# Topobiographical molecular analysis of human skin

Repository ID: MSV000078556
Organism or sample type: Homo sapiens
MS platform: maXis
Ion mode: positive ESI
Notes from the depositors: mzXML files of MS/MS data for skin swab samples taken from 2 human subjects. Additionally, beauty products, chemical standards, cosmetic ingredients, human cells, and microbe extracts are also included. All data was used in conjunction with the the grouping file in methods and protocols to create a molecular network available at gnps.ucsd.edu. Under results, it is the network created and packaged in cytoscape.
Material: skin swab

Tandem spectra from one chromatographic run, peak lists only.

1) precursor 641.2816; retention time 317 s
strong (>30%): 641.278
medium (5-30%): 107.086 131.089 181.091 199.143 201.131 244.230 300.303 337.109 350.269 417.213 561.366 567.332 612.725

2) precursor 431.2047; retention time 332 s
strong (>30%): 431.203
medium (5-30%): 105.071 130.071 136.919 233.159 251.127 305.108 323.112 341.131 342.133 346.136 364.137 365.157 428.362

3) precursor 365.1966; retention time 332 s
strong (>30%): 105.033 110.105 123.081 153.047 164.083 177.090 178.099 207.045 229.117 243.157 244.099 323.118 341.138 349.249

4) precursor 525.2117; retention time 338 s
strong (>30%): 525.210
medium (5-30%): 119.083 121.062 145.013 212.862 265.792 285.131 289.178 337.096 349.235 353.226 367.348 441.232 509.293

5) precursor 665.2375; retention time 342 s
strong (>30%): 337.103 351.118 352.120
medium (5-30%): 156.076 237.114 241.197 273.159 275.091 347.179 365.145 392.199 412.729 544.269 590.699

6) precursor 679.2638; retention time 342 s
strong (>30%): 337.103 351.119 365.135
medium (5-30%): 121.103 149.093 183.077 247.864 337.232 338.109 352.123 366.140 367.152 399.661 563.601

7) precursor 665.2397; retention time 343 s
strong (>30%): 337.102 351.120
medium (5-30%): 76.926 91.056 123.083 269.112 280.943 309.251 338.104 339.111 352.122 371.181 511.134 519.290

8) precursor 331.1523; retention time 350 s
strong (>30%): 105.033 149.059 331.151
medium (5-30%): 106.037 121.101 150.062 155.109 233.086 237.221 293.202 310.306 311.312 317.215 322.186

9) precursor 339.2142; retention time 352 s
strong (>30%): 337.102
medium (5-30%): 127.110 149.059 179.100 230.057 269.184 273.178 275.144 277.232 284.232 302.242 331.221 337.191 337.235

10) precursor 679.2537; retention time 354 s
strong (>30%): 337.104 338.108 365.134
medium (5-30%): 105.034 317.180 337.199 339.112 366.141 677.346
weak (<5%): 168.023 258.992 319.198 367.133 539.395

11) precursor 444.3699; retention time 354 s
strong (>30%): 444.368
medium (5-30%): 115.084 138.972 142.123 163.076 185.016 231.180 247.003 299.032 326.163 331.040 339.021 347.164 426.738

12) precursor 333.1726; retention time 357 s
strong (>30%): 105.034 149.059
medium (5-30%): 150.063 151.074 168.057 195.134 238.150 253.212 254.220 260.778 279.229 290.895 295.228 331.170

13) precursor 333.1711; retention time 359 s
strong (>30%): 105.034 149.061 253.214 313.329
medium (5-30%): 117.072 137.133 150.063 168.065 254.217 293.202 310.235 312.323 330.333 331.337

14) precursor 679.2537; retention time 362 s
strong (>30%): 337.102 365.136 366.139
medium (5-30%): 105.039 160.988 225.108 291.180 332.343 335.221 338.110 499.313 536.278 560.273 676.318

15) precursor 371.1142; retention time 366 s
strong (>30%): 105.033 163.075 371.114
medium (5-30%): 106.038 164.078 209.036 253.017 293.026 309.096 310.104 311.092 353.270 369.147 369.343

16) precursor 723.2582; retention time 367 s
strong (>30%): 381.110 382.113
medium (5-30%): 383.109
weak (<5%): 150.093 163.072 184.006 300.175 363.195 384.112 384.266 446.296 451.879 555.736 559.206

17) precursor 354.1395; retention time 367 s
strong (>30%): 354.140
medium (5-30%): 97.049 105.033 163.074 211.135 261.096 269.118 281.160 282.114 294.120 305.063 306.311 338.344 351.248

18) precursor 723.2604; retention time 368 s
strong (>30%): 381.109
medium (5-30%): 382.111 383.108
weak (<5%): 163.080 343.152 363.130 364.701 365.263 366.137 382.844 384.115 407.667 436.051 462.209

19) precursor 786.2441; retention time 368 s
strong (>30%): 444.095 445.097 462.105
medium (5-30%): 105.032 163.076 179.000 197.011 319.049 322.060 340.067 443.079 446.108 463.111 786.248

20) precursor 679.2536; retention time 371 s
strong (>30%): 337.104 365.135
medium (5-30%): 243.167 323.188 331.212 337.237 338.108 366.140 377.187 394.163 399.167 490.347 537.766 578.464

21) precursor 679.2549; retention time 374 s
strong (>30%): 337.103 365.135
medium (5-30%): 177.163 259.207 279.086 279.223 303.176 337.233 338.109 366.137 367.238 563.304 570.239 676.288

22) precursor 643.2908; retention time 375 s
strong (>30%): 365.136 366.138
medium (5-30%): 171.084 195.957 198.083 287.190 339.186 343.228 344.348 349.231 365.210 367.139 441.288 458.324

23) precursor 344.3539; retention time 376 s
strong (>30%): 105.033 163.075 164.077 301.140 326.339
medium (5-30%): 106.036 209.128 239.136 243.208 258.212 279.225 283.257 302.144 344.352

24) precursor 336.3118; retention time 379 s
strong (>30%): 111.119 125.094 133.085 151.066 151.093 205.122 212.042 257.244 313.208 319.280 321.226

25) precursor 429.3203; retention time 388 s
strong (>30%): 429.319
medium (5-30%): 109.103 126.094 131.082 141.955 180.028 263.172 268.190 269.226 316.720 324.324 325.332 369.296 392.132

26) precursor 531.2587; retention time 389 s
strong (>30%): 531.259
medium (5-30%): 142.938 243.155 254.139 272.715 291.733 353.207 427.299 448.294 451.298 513.336 521.858 523.850 529.363

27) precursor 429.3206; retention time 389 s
strong (>30%): 429.318
medium (5-30%): 369.299 427.339
weak (<5%): 147.119 169.079 188.017 268.186 276.161 277.034 324.316 370.298 410.805 413.368 414.310

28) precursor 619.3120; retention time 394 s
strong (>30%): 619.310
medium (5-30%): 499.362 500.366
weak (<5%): 142.939 151.037 217.111 221.076 233.110 239.087 319.222 451.292 516.361 518.325 540.335

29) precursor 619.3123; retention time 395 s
strong (>30%): 619.310
medium (5-30%): 499.360
weak (<5%): 142.938 195.061 237.071 239.088 265.104 287.153 319.220 363.248 455.334 500.361 515.354 539.351

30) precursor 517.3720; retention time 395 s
strong (>30%): 517.367
medium (5-30%): 102.066 133.087 146.093 178.121 210.115 221.139 232.135 243.150 265.164 384.733 415.265 417.742 515.373

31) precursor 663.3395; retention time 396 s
strong (>30%): 663.336
medium (5-30%): 543.385 544.389
weak (<5%): 142.940 195.061 239.087 287.149 365.132 545.390 561.394 562.394 563.407 643.487 660.517

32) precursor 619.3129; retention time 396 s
strong (>30%): 619.311
medium (5-30%): 239.088 287.145 499.361 539.415 615.487
weak (<5%): 142.938 221.073 265.100 301.269 500.364 599.478 616.494 617.385

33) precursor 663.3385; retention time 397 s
strong (>30%): 663.336
medium (5-30%): 543.386 544.387 563.399
weak (<5%): 195.053 239.088 337.102 545.391 559.382 561.399 562.394 564.407 583.444 643.486

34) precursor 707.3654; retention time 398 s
strong (>30%): 707.362
medium (5-30%): 365.133 366.136 587.413 588.413 605.419 606.428 607.430 703.543
weak (<5%): 142.939 543.392 627.469 628.483 704.547

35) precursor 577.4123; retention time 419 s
strong (>30%): 397.345 398.349
medium (5-30%): 267.161 285.175 286.180 303.182 304.190 399.354 415.354 495.370 496.374 513.385 575.411 577.406

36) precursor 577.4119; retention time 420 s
strong (>30%): 397.344
medium (5-30%): 157.106 267.161 285.175 303.181 304.185 321.189 398.349 415.355 495.372 496.373 513.390 536.349 575.418

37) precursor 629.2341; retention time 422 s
strong (>30%): 629.237
medium (5-30%): 105.035 106.041 111.071 133.086 149.062 163.074 164.081 261.112 265.154 317.704 381.247 415.834 623.430

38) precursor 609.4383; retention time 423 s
strong (>30%): 395.367 396.368 609.433
medium (5-30%): 163.076 177.108 256.263 265.163 332.142 411.345 429.381 531.380 533.392 601.422 607.354

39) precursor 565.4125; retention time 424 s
strong (>30%): 565.409
medium (5-30%): 102.073 147.070 155.099 177.113 244.056 296.185 333.185 340.223 483.393 556.890 557.397 557.905 563.334

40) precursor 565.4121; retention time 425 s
strong (>30%): 556.896 565.407
medium (5-30%): 133.089 190.114 223.143 243.060 295.194 295.689 510.499 539.433 557.400 557.903 559.373 563.889

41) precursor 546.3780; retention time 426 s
strong (>30%): 133.087 534.877 535.879 543.394 543.902 544.404 546.378
medium (5-30%): 144.088 166.087 214.132 265.161 377.212 535.381 537.359

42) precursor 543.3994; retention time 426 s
strong (>30%): 534.881 543.394
medium (5-30%): 133.084 203.181 326.289 333.185 436.770 439.304 498.477 512.308 527.382 535.388 537.356 537.871

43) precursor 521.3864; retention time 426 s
strong (>30%): 512.866 521.381
medium (5-30%): 133.084 221.113 250.138 285.168 356.257 377.212 504.315 513.369 513.873 515.338 515.854 519.348

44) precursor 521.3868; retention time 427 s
strong (>30%): 512.867 513.368 515.347 521.384
medium (5-30%): 111.073 131.000 133.085 187.148 210.118 221.135 506.523 513.870 515.851 519.322

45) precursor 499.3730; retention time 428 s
strong (>30%): 490.859 499.370
medium (5-30%): 133.078 177.110 255.237 377.226 395.226 491.361 491.857 492.368 492.861 493.335 493.837 497.357

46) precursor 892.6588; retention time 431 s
strong (>30%): 892.655
medium (5-30%): 133.086 208.990 427.209 511.337 639.427 875.556 875.630 876.615
weak (<5%): 87.039 130.062 281.143 373.337 455.904

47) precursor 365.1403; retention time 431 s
strong (>30%): 365.136
medium (5-30%): 363.250
weak (<5%): 123.118 147.143 175.144 215.143 219.019 223.167 243.099 283.133 303.155 323.249 325.202 362.292

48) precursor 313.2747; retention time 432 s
strong (>30%): 313.273
medium (5-30%): 105.033 118.081 149.061 161.095 239.236 257.247 271.224 293.176 311.170
weak (<5%): 201.021 221.216 245.222 311.267

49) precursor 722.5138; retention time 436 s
strong (>30%): 722.509
medium (5-30%): 95.080 105.036 125.134 141.089 185.051 206.174 211.102 337.094 441.299 543.277 718.549 719.554 720.525

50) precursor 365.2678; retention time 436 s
strong (>30%): 365.265
weak (<5%): 109.064 109.103 123.015 140.981 142.083 153.070 179.884 223.075 229.946 243.101 244.264 326.206 363.256

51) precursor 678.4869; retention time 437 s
strong (>30%): 337.103 365.133 678.485
medium (5-30%): 146.090 267.174 338.102 349.271 353.262 365.267 366.139 410.341 441.273 675.514 676.563

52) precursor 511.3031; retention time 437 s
strong (>30%): 511.299
medium (5-30%): 125.099 175.118 217.122 220.180 223.149 237.220 255.232 262.154 372.276 428.836 465.371 508.230 509.373

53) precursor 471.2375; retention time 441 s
strong (>30%): 471.234
medium (5-30%): 122.053 129.066 142.938 142.954 155.108 203.181 295.218 305.243 309.699 437.327 454.326 455.352 469.309

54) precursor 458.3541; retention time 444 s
strong (>30%): 458.351
medium (5-30%): 122.070 159.113 185.081 185.141 199.162 278.193 297.281 315.154 336.169 423.314 438.392 443.349 456.460

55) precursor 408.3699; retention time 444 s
strong (>30%): 195.122 391.342 392.345
medium (5-30%): 118.971 123.081 133.084 149.057 151.098 177.115 189.131 225.182 251.046 285.276 393.344

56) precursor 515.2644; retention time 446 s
strong (>30%): 515.262
medium (5-30%): 142.939 245.139
weak (<5%): 227.123 246.140 311.253 347.260 397.270 411.307 413.327 455.317 481.354 482.356 513.346

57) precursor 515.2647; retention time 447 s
strong (>30%): 515.261
medium (5-30%): 245.137 513.318
weak (<5%): 142.936 227.123 243.122 311.263 347.253 397.270 411.310 455.318 479.334 481.356 513.237

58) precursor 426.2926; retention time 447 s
strong (>30%): 426.293
medium (5-30%): 109.104 117.068 139.073 141.087 142.081 157.087 179.140 270.180 338.187 389.283 393.299 424.295 424.704

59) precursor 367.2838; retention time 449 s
strong (>30%): 365.136 367.281
medium (5-30%): 141.091
weak (<5%): 170.998 178.993 187.007 200.033 219.213 243.094 246.070 301.175 337.203 343.178 365.262

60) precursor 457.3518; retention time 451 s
strong (>30%): 457.348
medium (5-30%): 125.104 141.090 159.106 247.169 257.210 301.175 321.239 359.838 365.670 413.182 423.340 455.269 455.301

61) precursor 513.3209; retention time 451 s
strong (>30%): 435.365 513.317
medium (5-30%): 133.084 177.087 239.145 285.275 309.277 354.249 371.250 436.369 465.376 466.375 510.287 511.334

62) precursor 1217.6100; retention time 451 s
strong (>30%): 1217.604
medium (5-30%): 285.098 313.261 384.952 433.150 553.266 560.302 576.166 691.432 999.427 1001.024 1041.000 1137.987 1213.667

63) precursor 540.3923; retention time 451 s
strong (>30%): 457.350 458.352
medium (5-30%): 111.083 121.098 139.112 233.222 247.169 251.236 269.203 269.246 270.255 459.351 470.307 540.387

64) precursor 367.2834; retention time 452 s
strong (>30%): 365.135 367.282
weak (<5%): 107.088 131.000 149.959 199.026 217.031 231.040 243.101 254.097 279.193 328.173 350.302 365.088

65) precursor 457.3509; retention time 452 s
strong (>30%): 457.350
medium (5-30%): 91.050 95.086 141.092 145.094 163.075 187.145 196.146 255.221 261.186 264.274 414.185 455.192 455.347

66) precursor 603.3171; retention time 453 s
strong (>30%): 603.314
weak (<5%): 131.008 142.939 151.032 221.077 239.088 347.251 435.303 455.327 483.369 484.372 499.361 523.358 524.354

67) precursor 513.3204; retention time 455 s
strong (>30%): 513.319
medium (5-30%): 105.034 113.062 257.246 258.253 275.227 275.256 311.227 371.254 386.741 466.726 510.446 511.296 511.342

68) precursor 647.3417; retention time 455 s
strong (>30%): 647.340
medium (5-30%): 239.090 265.101 337.101 527.393 528.391
weak (<5%): 142.936 195.060 221.072 283.116 331.170 529.400 543.388 567.392

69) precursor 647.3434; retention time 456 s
strong (>30%): 647.341
medium (5-30%): 527.394
weak (<5%): 142.937 239.083 265.102 283.115 287.140 391.277 479.339 528.400 529.400 543.379 567.388 567.451

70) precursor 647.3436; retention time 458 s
strong (>30%): 647.340
medium (5-30%): 527.390 528.396
weak (<5%): 107.007 142.941 177.111 239.086 250.119 265.101 567.450 568.451 602.415 607.421 626.444

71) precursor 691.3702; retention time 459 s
strong (>30%): 691.366
medium (5-30%): 571.417 572.410 590.430
weak (<5%): 142.938 239.084 265.105 283.113 309.127 391.280 591.426 611.477 612.410 612.481

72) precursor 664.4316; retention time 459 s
strong (>30%): 584.474 589.430
medium (5-30%): 123.118 208.998 265.173 281.236 313.203 567.440 568.438 585.476 586.486 645.440 650.469 661.460

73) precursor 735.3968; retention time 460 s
strong (>30%): 615.442 735.395
medium (5-30%): 309.280 616.447 633.451 634.456 635.462 655.497
weak (<5%): 133.087 239.083 391.283 435.296 487.819 733.390

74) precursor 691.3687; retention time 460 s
strong (>30%): 691.367
medium (5-30%): 133.084 142.940 239.091 366.149 527.392 571.418 572.421 590.427 611.471 612.502
weak (<5%): 329.295 671.495 689.501

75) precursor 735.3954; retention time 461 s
strong (>30%): 735.391
medium (5-30%): 193.051 277.226 283.117 391.279 435.298 615.445 616.445 633.452 634.451 635.463 655.463 655.494 656.501

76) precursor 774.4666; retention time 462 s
strong (>30%): 677.478 678.487
medium (5-30%): 95.082 122.097 239.093 299.198 350.176 596.517 659.473 674.540 677.605 679.489 693.447 714.348

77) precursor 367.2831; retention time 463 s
strong (>30%): 365.135 367.280
weak (<5%): 93.105 123.074 191.176 217.157 227.090 243.097 244.103 246.888 321.218 323.264 339.215 340.216

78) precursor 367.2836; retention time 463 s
strong (>30%): 365.135 367.281
weak (<5%): 115.041 123.080 147.119 187.864 211.198 227.075 243.097 305.243 326.177 339.215 356.196 364.689

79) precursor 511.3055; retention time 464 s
strong (>30%): 511.301
medium (5-30%): 93.071 141.089 141.110 149.059 154.087 171.102 293.240 295.262 309.287 325.277 455.319 473.361 509.314

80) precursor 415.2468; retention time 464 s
strong (>30%): 415.245
medium (5-30%): 143.075 171.133 239.239 254.072 381.295 396.422 399.313 413.271 413.378
weak (<5%): 139.117 189.022 243.122 328.696

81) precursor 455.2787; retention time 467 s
strong (>30%): 455.275
medium (5-30%): 141.865 147.114 163.071 167.110 177.119 188.156 234.165 279.229 413.370 416.242 437.343 453.260 453.344

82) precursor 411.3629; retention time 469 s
strong (>30%): 411.362
medium (5-30%): 142.081 149.058 161.134 181.095 227.199 291.295 327.184 329.172
weak (<5%): 105.062 107.080 201.117 228.209 303.263

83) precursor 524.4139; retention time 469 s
strong (>30%): 283.172 480.412 521.344 522.341 522.375 524.418
medium (5-30%): 147.111 161.079 163.073 213.101 247.213 440.652 479.388 480.447

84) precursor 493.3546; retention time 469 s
strong (>30%): 133.070 177.090 229.199 251.041 295.260 313.268 333.283 419.233 420.245 437.319 455.395 475.296 484.798 491.324

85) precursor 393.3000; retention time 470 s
strong (>30%): 393.297
medium (5-30%): 213.165 391.282
weak (<5%): 111.119 123.118 151.069 227.204 287.269 301.078 309.218 327.306 328.227 337.321 350.272

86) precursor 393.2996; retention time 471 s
strong (>30%): 393.297
medium (5-30%): 138.104 139.148 145.100 147.121 172.118 222.090 245.225 261.215 331.174 345.233 350.306 390.194 391.281

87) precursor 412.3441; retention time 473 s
strong (>30%): 141.091
medium (5-30%): 91.054 97.065 117.070 123.080 133.102 139.073 142.098 159.097 346.203 377.303 378.304 385.210 396.359

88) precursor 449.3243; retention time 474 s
strong (>30%): 449.322
medium (5-30%): 124.047 155.111 156.091 177.092 196.129 210.162 291.153 303.221 309.224 368.217 369.344 383.222 431.353

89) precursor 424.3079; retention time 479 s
strong (>30%): 149.060 241.215
medium (5-30%): 105.035 106.035 150.061 242.216 243.233 405.349
weak (<5%): 95.085 99.081 121.106 175.110 195.124 243.209

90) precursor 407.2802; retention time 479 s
strong (>30%): 405.296
medium (5-30%): 105.033 149.060 191.187 241.216 242.220
weak (<5%): 122.106 124.124 199.165 278.197 296.298 368.333 369.360 405.038

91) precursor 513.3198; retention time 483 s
strong (>30%): 513.316
medium (5-30%): 99.053 107.082 119.089 133.106 191.177 203.179 249.192 263.196 452.354 453.378 494.408 510.357 511.349
